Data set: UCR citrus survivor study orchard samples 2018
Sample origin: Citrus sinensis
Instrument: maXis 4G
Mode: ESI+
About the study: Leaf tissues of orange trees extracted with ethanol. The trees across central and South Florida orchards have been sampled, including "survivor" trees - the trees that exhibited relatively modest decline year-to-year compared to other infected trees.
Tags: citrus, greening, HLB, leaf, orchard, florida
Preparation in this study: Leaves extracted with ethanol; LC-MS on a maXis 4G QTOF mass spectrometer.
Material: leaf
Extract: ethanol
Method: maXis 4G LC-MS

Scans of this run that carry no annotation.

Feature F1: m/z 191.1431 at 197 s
85.0664/72
91.0521/85
105.0758/94
105.9632/41
109.0650/63
121.9629/76
122.0678/76
131.0505/87
132.0529/67
133.0699/63
135.1022/63
147.1143/96
148.1203/98
149.0985/63
150.1332/48
161.0947/85
162.0983/54
163.1541/59
173.1281/76
174.0594/48
175.0637/59
175.1469/135
176.1200/91
191.1415/999

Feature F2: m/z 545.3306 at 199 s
85.0267/15
91.0526/14
121.1015/14
122.1049/14
135.1149/16
145.1006/21
147.0441/65
147.1169/19
159.1186/15
169.1004/16
173.0941/22
173.1315/22
175.1516/15
177.0565/29
199.1520/21
203.0520/18
207.0651/65
217.1573/31
229.0505/25
229.0855/16
235.1689/27
257.0454/14
257.1324/16
258.0536/100
259.0562/19
286.0484/240
287.0511/37
301.0706/659
302.0752/83
363.2522/41
365.2690/63
366.2717/31
367.2850/15
543.2456/82
543.3134/300
545.3307/999

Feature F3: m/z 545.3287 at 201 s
85.0287/22
119.0866/21
127.0367/54
131.0851/31
158.1049/20
159.1177/27
173.0972/19
177.0521/20
199.1456/17
203.0518/47
207.0621/34
213.0983/21
217.1605/23
219.1801/19
229.0476/24
229.0851/30
235.1685/38
258.0509/104
259.0548/21
286.0468/268
287.0482/40
287.0772/16
301.0708/783
302.0741/91
363.2518/97
364.2571/18
365.2681/82
513.3036/28
542.2946/18
543.2456/65
543.3139/658
545.3304/999

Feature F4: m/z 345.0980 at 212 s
81.0308/42
81.0725/16
83.0512/22
97.0605/15
121.1013/18
125.0572/75
133.0266/15
137.1322/16
139.0014/17
148.0510/16
151.1132/19
155.1108/15
181.1263/22
197.0556/20
243.0965/14
243.1758/40
256.0753/23
267.0426/15
274.1161/14
284.0699/64
285.0733/26
286.0450/20
286.0673/14
287.0560/166
288.0614/66
297.0369/27
312.0627/386
313.0703/47
313.3263/15
314.0633/16
315.0517/253
316.0564/44
328.0851/23
330.0741/104
331.0764/17
345.0977/999

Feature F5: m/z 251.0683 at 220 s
106.0563/116
121.0275/106
125.0976/116
143.0817/63
151.0764/103
151.1128/60
166.0875/120
187.1508/123
191.1097/129
195.0653/229
203.1836/53
206.1562/100
210.9920/116
223.1309/126
232.0596/120
249.1238/83
251.0700/999

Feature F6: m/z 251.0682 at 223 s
81.0327/75
95.0880/63
98.0314/68
98.9693/57
120.0817/66
129.0043/75
131.0471/77
157.1007/75
160.1192/84
163.1500/165
181.0464/45
185.1310/54
188.1662/57
191.1237/79
193.0834/61
195.0682/82
199.1526/72
206.1560/72
215.1090/88
217.1663/77
232.1425/54
232.1699/63
251.0693/999

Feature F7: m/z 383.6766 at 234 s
107.0491/14
136.0736/11
177.1019/9
183.0798/10
203.0706/9
217.0678/10
229.0868/11
239.1167/10
257.0814/12
298.1299/25
304.1323/12
306.1471/10
312.1475/10
313.1428/40
314.1402/14
321.6582/11
326.1608/19
326.6634/15
327.1308/9
340.1570/11
341.1720/10
341.6682/12
354.6728/15
355.1703/11
360.6742/15
361.1710/14
361.6746/14
368.6682/59
369.1747/24
370.1815/10
370.6733/18
374.6712/125
375.1733/45
376.6843/12
377.1789/12
383.6762/999

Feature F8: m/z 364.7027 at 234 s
86.0958/999
87.0994/30
98.0579/24
126.0535/36
136.0775/226
138.1280/39
145.0615/23
145.1007/33
167.0789/40
167.1164/34
171.1232/24
185.0921/62
188.1041/29
193.0984/30
195.1158/49
212.1378/22
224.1017/109
225.1040/31
242.1134/43
252.1375/22
264.1326/29
273.0936/29
282.1445/29
332.1742/38
339.1704/104
340.1731/49
342.1441/22
351.0686/21
357.1924/23

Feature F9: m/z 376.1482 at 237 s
116.0684/11
122.0001/11
130.0645/231
131.0691/54
135.0459/12
170.0619/41
191.0162/11
204.0640/14
205.0812/11
218.0910/11
224.0891/13
228.0760/10
235.0634/12
240.0807/32
255.0596/11
256.0557/11
261.2625/11
276.0586/15
286.0865/14
289.1269/13
293.0535/13
298.1253/13
312.1141/23
317.0632/17
318.0589/27
321.1211/15
330.0447/12
339.0995/12
341.1425/14
345.0618/25
346.0605/15
360.0863/74
361.0914/16
362.1467/12
369.6628/18
376.1482/999

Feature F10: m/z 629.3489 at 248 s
123.1181/44
127.0380/110
139.0768/49
149.0645/44
156.0897/51
162.0550/55
167.0811/52
173.0964/48
181.0507/42
209.0807/126
211.0772/77
216.1077/64
301.0711/172
307.9941/44
313.0668/54
324.0957/46
340.1156/52
347.2605/63
367.2567/52
379.2477/56
381.0966/56
381.2597/75
382.1001/55
395.2541/46
499.3080/46
525.3044/177
531.2585/43
541.2955/65
543.3127/453
544.3167/193
545.3184/124
583.3168/155
611.2183/52
626.3055/72
627.2992/433
629.3476/999

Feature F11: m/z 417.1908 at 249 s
81.0318/173
117.0713/124
131.0495/124
133.0278/385
139.0753/79
144.0600/109
147.0443/117
151.0398/376
167.0690/381
181.0520/115
185.0948/95
191.0655/95
194.0696/76
206.1546/152
217.0905/88
227.1112/138
229.0832/129
251.0709/94
255.1392/999
256.1390/157
267.0538/81
283.0985/148
287.1005/86
288.0968/86
293.0842/102
301.1177/180
311.1095/104
319.1349/90
325.0927/139
352.2199/76
357.1741/88
399.1836/367
400.1943/108
401.2601/90
415.1016/261
417.1946/787

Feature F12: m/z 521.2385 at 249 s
127.0374/43
133.0271/110
133.0661/25
135.0447/66
147.0424/47
151.0381/98
157.0968/27
171.0812/28
173.0947/82
179.0827/26
185.0943/25
186.0943/23
187.0752/61
199.0774/91
207.0638/36
211.1104/23
213.0891/89
215.1053/46
228.1500/29
229.0886/27
242.0828/22
243.1025/40
255.1382/999
256.1434/209
260.0977/31
265.0830/112
273.1486/56
274.0670/33
281.0783/33
297.1514/61
298.1518/23
363.1583/42
381.1797/47
399.1784/104
417.1935/323
418.1927/61

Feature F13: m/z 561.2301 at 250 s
119.0849/83
120.0789/88
133.0260/73
159.0797/117
165.1295/123
173.1305/72
175.0424/147
177.0532/99
189.0505/73
211.1385/67
226.1090/80
261.2200/71
265.1122/88
272.0891/78
283.1400/71
293.2127/81
297.1203/153
298.1516/73
299.1336/72
302.0916/86
315.1694/80
318.1380/69
359.1125/72
381.1090/132
391.1887/64
406.2242/76
415.0962/65
457.1714/165
475.1917/632
476.2020/181
543.2135/71
544.2227/112
547.1769/71
559.2032/80
559.2284/80
561.2307/999

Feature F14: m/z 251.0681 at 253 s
81.0683/31
105.0146/79
108.0162/105
114.0430/93
128.0609/91
137.0925/71
142.0730/93
150.0920/82
162.1044/93
166.0835/99
175.0378/99
192.1112/147
194.0902/65
195.1052/71
216.0724/102
217.1687/113
219.0822/45
224.1881/76
233.1475/74
235.1781/102
248.0533/68
251.0662/999

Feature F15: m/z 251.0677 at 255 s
83.0550/139
84.9617/80
117.9962/151
119.0877/197
120.0422/71
123.0406/180
135.1161/105
149.1176/214
153.0607/189
161.1340/206
164.1116/88
183.1521/155
201.1177/143
213.1182/118
217.1579/143
233.1500/71
251.0671/999

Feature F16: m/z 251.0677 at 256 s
81.0314/76
115.0763/101
119.0824/83
123.0470/121
139.1060/48
173.0673/101
173.0910/66
177.1274/43
178.0893/83
195.0666/255
203.0712/68
230.0382/63
232.0582/50
233.1054/76
251.0672/999

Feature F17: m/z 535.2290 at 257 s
127.0386/24
131.0816/21
149.0589/45
161.0997/23
187.1487/22
193.0952/22
198.1122/21
199.1146/21
212.0921/23
214.1212/47
217.1561/22
225.0957/22
226.1061/38
227.1132/26
241.0987/65
241.1329/53
253.0988/27
259.0959/95
260.0935/27
269.1278/999
270.1338/186
271.1432/39
271.1713/42
272.1733/31
281.0806/55
285.1310/24
287.1394/27
289.1503/36
389.1414/23
413.1710/45
431.1878/107
432.1807/54
449.1877/70
450.1943/33
533.1634/21
535.2286/360

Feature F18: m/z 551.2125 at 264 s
85.0274/38
93.0718/36
109.0286/22
109.1007/21
123.1177/52
127.0389/35
135.1171/74
137.0577/21
159.0314/24
163.0374/186
169.0494/23
181.0492/999
182.0515/99
201.0530/24
205.0471/24
223.0929/24
285.1118/25
287.1363/25
303.1606/265
304.1618/30
305.1382/28
321.1606/29
411.0996/26
429.1010/68
430.1069/24
551.2084/25

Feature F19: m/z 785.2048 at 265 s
107.0864/32
135.1197/38
145.0285/33
161.0558/34
161.0960/36
163.0610/30
167.0692/46
175.0387/42
177.0578/49
199.0638/33
207.0618/34
207.0792/33
223.1507/30
258.0940/30
291.2254/33
301.1453/30
303.0892/30
321.1618/31
331.0895/39
363.1196/35
371.6795/41
381.0568/313
382.0580/65
396.0872/210
397.0885/98
397.1223/37
398.0902/63
411.1064/999
412.1073/216
413.1019/36
510.3152/33
682.7537/33
765.4068/31
781.3985/135
782.4096/102
783.3989/100

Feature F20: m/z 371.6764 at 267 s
131.0854/13
225.0560/11
230.1170/10
253.0485/23
255.0643/15
271.0602/46
281.0442/11
283.1262/11
284.1085/10
285.1465/29
286.0839/79
286.1442/17
292.1297/16
299.0557/15
301.0298/12
307.1573/11
314.0780/101
317.0645/12
326.6584/30
327.1555/14
327.6534/28
328.1474/17
340.6572/50
341.1581/20
342.0737/69
342.6615/19
344.0532/12
345.0543/14
349.6619/62
350.1591/13
350.6660/12
359.0773/26
360.0850/133
362.6672/28
363.1689/19
371.6768/999

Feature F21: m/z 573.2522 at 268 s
81.0300/49
121.0985/27
125.0531/20
127.0378/32
148.0459/24
162.0559/40
163.1472/24
167.1508/25
177.0524/44
181.0488/54
182.0516/29
207.0687/20
227.0686/21
229.0865/23
231.1332/24
243.0973/34
243.1685/31
303.1569/20
304.1555/29
321.1732/30
327.1581/36
327.2903/28
343.1321/43
345.1004/40
345.2433/172
346.0157/21
346.2420/41
349.1433/81
408.1404/21
433.1672/25
485.2000/23
501.2254/20
570.2230/33
570.3105/28
571.2842/27
573.2518/999

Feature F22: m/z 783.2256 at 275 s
85.0272/29
107.9190/30
127.0394/67
129.0983/34
135.1183/50
165.0906/32
167.0698/69
175.0352/33
177.0541/53
187.0793/30
195.0638/35
201.0545/30
207.1381/30
237.1719/29
242.1242/30
302.0654/29
305.2029/53
353.0994/32
381.0555/212
382.0570/37
395.1112/615
396.0888/143
397.0457/36
397.1129/76
411.1057/999
412.1093/302
413.1113/66
414.1091/41
485.3217/56
516.1589/32
718.3879/39
737.4008/50
764.3767/31
779.3763/159
780.3820/96
781.4047/107

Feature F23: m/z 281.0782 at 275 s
95.0871/143
113.0969/82
121.1018/140
123.1158/132
133.1016/218
137.0579/75
148.1233/107
165.1339/107
171.0397/132
175.1478/118
199.1511/115
202.0493/86
205.2043/104
208.1145/57
208.9754/172
223.1340/64
224.1079/72
225.1150/93
249.0925/64
250.1800/72
262.2209/72
263.1661/64
264.1347/104
278.1089/111
279.1794/100
281.0754/999

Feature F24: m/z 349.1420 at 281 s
86.0947/161
91.0517/35
120.0795/302
121.0640/86
123.0519/48
128.1073/235
137.1351/64
156.0971/28
157.0458/24
164.0100/21
177.0571/43
178.0560/49
182.0271/66
183.0802/39
185.0608/43
194.1164/999
195.1201/128
197.0421/346
199.0932/61
223.0991/62
229.0871/32
237.1297/44
245.0742/73
259.1819/38
261.0053/39
263.0840/46
287.0526/45
292.2076/31
302.0380/49
317.0564/40
331.1861/26
332.1976/32
332.7132/29
333.8769/29
347.1133/204
349.1426/628

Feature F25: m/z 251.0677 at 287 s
81.0718/122
91.0563/76
97.1013/74
105.0340/102
123.0411/76
133.0284/83
156.0886/88
163.0800/72
166.0885/102
176.0351/88
195.1006/48
197.0877/42
202.1125/37
209.0506/74
231.1327/125
232.1492/97
233.1147/81
235.1707/78
251.0702/999

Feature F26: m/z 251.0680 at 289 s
103.0750/48
123.0801/143
127.0398/84
149.0938/72
159.1136/53
177.0713/61
191.1051/74
195.0651/69
211.0759/57
211.1280/57
251.0676/999

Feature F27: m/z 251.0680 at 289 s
115.8984/80
118.0633/63
137.8976/101
147.1165/54
160.0838/69
173.1122/83
189.1690/83
223.0852/94
225.7795/58
236.1223/67
236.1623/51
238.1055/103
251.0679/999

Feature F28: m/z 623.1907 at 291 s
127.0375/25
365.0256/25
365.0642/149
367.0792/31
379.0726/22
380.0872/31
381.0944/25
395.0426/21
395.1115/999
396.1129/232
397.1249/47
620.2247/22

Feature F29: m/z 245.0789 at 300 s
115.0545/24
119.9693/10
121.0289/10
121.0421/17
131.0474/89
157.0670/19
159.0453/31
160.0545/23
161.0594/21
172.0795/12
175.0391/43
176.0407/17
177.0542/22
178.0552/17
181.1117/15
183.0784/31
186.0715/15
187.0368/94
188.0392/28
188.0686/15
189.0555/365
190.0051/13
190.0593/118
201.0894/20
202.0594/19
203.0704/17
212.0529/12
213.0523/16
214.0592/25
215.0674/20
215.1419/12
225.0493/16
229.0870/49
242.0654/11
243.0991/49
245.0802/999

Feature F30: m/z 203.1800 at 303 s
81.0682/197
93.0685/129
95.0842/72
107.0829/69
115.0181/105
119.0846/60
120.0177/114
121.1019/212
123.1137/48
126.9576/96
133.1002/153
135.0866/111
147.1153/105
148.1141/60
159.9401/90
161.0233/81
161.1316/168
169.0489/138
173.0460/111
176.1089/96
182.0770/120
182.7910/75
186.0574/57
186.1283/54
187.0587/180
192.0424/96
199.0746/63
200.0775/108
203.1777/999
